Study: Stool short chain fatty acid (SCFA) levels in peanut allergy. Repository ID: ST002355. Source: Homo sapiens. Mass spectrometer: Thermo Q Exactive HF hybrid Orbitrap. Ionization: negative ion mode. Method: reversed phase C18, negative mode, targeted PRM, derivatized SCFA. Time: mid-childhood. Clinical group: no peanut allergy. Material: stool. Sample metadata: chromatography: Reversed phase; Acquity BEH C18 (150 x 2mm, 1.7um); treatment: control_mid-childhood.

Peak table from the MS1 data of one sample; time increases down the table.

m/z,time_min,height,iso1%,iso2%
220.0613,5.49,8.5e3,-,-
236.7587,5.49,7.3e3,-,-
292.8705,5.50,7.0e3,-,-
355.8937,5.50,6.2e3,-,-
388.8744,5.50,5.7e3,-,-
323.9642,5.50,2.0e4,-,-
322.0446,5.50,1.7e4,-,-
354.0258,5.50,1.4e4,-,-
168.9473,5.50,8.8e3,-,-
204.9663,5.50,8.4e3,-,-
257.1031,5.50,6.1e3,-,-
207.9842,5.50,5.9e3,-,-
345.9019,5.50,5.3e3,-,-
373.9054,5.50,5.1e3,-,-
226.0742,5.51,9.3e3,-,-
201.9056,5.51,7.5e3,-,-
153.9324,5.51,7.4e3,-,-
208.9828,5.51,6.2e3,-,-
367.9067,5.51,6.0e3,-,-
269.9062,5.51,5.6e3,-,-
235.9913,5.51,1.1e4,-,-
229.9370,5.51,5.6e3,-,-
384.8940,5.51,4.9e3,-,-
214.9701,5.52,5.0e3,-,-
226.9001,5.53,5.5e3,-,-
156.9866,5.53,5.2e3,-,-
341.9058,5.53,5.0e3,-,-
248.0288,5.53,1.7e4,-,-
162.0552,5.53,1.5e4,-,-
350.8585,5.53,6.8e3,-,-
200.1287,5.53,6.5e3,-,-
220.9236,5.53,6.1e3,-,-
195.8104,5.53,5.8e3,-,-
160.9132,5.54,7.6e3,-,-
462.8793,5.54,6.8e3,-,-
199.0970,5.54,6.3e3,-,-
345.8644,5.54,6.2e3,-,-
195.0633,5.54,7.0e3,-,-
294.0346,5.54,5.4e3,-,-
235.8614,5.55,1.1e4,-,-
277.9400,5.55,9.2e3,-,-
180.8120,5.55,8.3e3,-,-
168.9479,5.55,7.5e3,-,-
207.8773,5.55,6.4e3,-,-
246.9233,5.55,5.6e3,-,-
157.8713,5.55,5.2e3,-,-
231.8535,5.55,5.1e3,-,-
278.9299,5.55,2.2e4,-,-
296.8904,5.55,1.2e4,-,-
181.0377,5.55,8.9e3,-,-
191.9300,5.55,7.5e3,-,-
254.9057,5.55,6.8e3,-,-
168.8355,5.55,5.3e3,-,-
176.8999,5.55,5.3e3,-,-
236.9120,5.55,5.3e3,-,-
166.9071,5.55,5.2e3,-,-
237.9242,5.55,5.1e3,-,-
268.9207,5.55,5.0e3,-,-
319.9837,5.55,5.0e3,-,-
172.9289,5.56,6.9e3,-,-
244.8975,5.56,6.4e3,-,-
355.8554,5.56,5.7e3,-,-
314.9242,5.56,5.3e3,-,-
190.0139,5.56,8.3e3,-,-
356.9243,5.56,7.2e3,-,-
185.9154,5.56,5.1e3,-,-
198.8849,5.56,5.1e3,-,-
218.0148,5.57,9.7e3,-,-
160.9141,5.57,8.9e3,-,-
398.8869,5.57,6.7e3,-,-
388.8741,5.57,6.4e3,-,-
367.9067,5.57,5.0e3,-,-
202.9178,5.57,5.9e3,-,-
231.0873,5.57,5.3e3,-,-
194.9881,5.58,5.7e3,-,-
306.9377,5.58,5.6e3,-,-
235.9900,5.58,1.2e4,-,-
172.8672,5.58,6.5e3,-,-
292.8705,5.58,6.4e3,-,-
180.9302,5.58,7.9e3,-,-
216.0130,5.58,6.4e3,-,-
191.1071,5.58,6.1e3,-,-
283.9470,5.58,6.1e3,-,-
168.9480,5.59,8.8e3,-,-
192.8898,5.59,5.9e3,-,-
182.0450,5.59,5.7e3,-,-
219.8451,5.60,5.8e3,-,-
237.9242,5.60,5.1e3,-,-
171.8311,5.60,7.6e3,-,-
236.9121,5.60,5.2e3,-,-
189.0762,5.61,6.3e3,-,-
333.0183,5.61,5.2e3,-,-
159.8859,5.61,5.1e3,-,-
320.0501,5.61,8.5e3,-,-
226.1104,5.61,5.6e3,-,-
269.0491,5.62,5.0e3,-,-
242.8747,5.62,5.0e3,-,-
269.9062,5.62,4.9e3,-,-
267.9238,5.62,7.2e3,-,-
387.8759,5.62,6.2e3,-,-
